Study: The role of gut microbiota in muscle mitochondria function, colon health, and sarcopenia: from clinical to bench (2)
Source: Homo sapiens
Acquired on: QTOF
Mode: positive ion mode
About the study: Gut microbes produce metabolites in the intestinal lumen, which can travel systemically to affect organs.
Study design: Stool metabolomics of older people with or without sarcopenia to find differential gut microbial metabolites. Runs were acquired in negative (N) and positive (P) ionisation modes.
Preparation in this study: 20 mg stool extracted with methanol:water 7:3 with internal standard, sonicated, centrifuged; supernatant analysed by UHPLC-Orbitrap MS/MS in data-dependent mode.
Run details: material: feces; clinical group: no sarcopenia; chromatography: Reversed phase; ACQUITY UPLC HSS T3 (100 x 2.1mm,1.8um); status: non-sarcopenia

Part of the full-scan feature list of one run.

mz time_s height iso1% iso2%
307.151 275 3.6e2 - -
355.126 275 4.9e2 - -
257.009 276 8.0e2 - -
301.118 276 7.8e2 - -
235.027 276 7.6e2 - -
317.147 276 4.5e2 - -
332.995 276 3.9e2 - -
365.193 276 3.7e2 - -
216.033 276 1.3e3 - -
371.158 276 1.3e3 - -
349.175 276 1.2e3 - -
175.007 276 1.0e3 - -
151.096 276 9.6e2 - -
607.310 276 9.1e2 35 -
333.040 276 6.4e2 - -
245.115 276 5.4e2 - -
639.301 276 4.8e2 - -
337.133 276 3.5e2 - -
233.049 276 2.9e2 - -
637.322 277 1.2e3 43 -
357.118 277 9.0e2 - -
301.155 277 9.0e2 - -
194.081 277 8.1e2 - -
180.102 277 6.9e2 - -
689.313 277 6.2e2 - -
330.264 277 6.2e2 - -
609.326 277 4.9e2 - -
166.087 277 4.6e2 - -
468.306 277 2.9e2 - -
343.162 277 7.3e2 - -
224.186 277 6.5e2 - -
133.086 277 5.4e2 - -
369.225 277 3.6e2 - -
367.209 278 8.8e2 - -
385.212 278 6.0e2 - -
325.154 278 4.7e2 - -
155.975 278 4.0e2 - -
623.342 278 5.9e2 - -
349.198 278 5.0e2 - -
87.044 278 4.8e2 - -
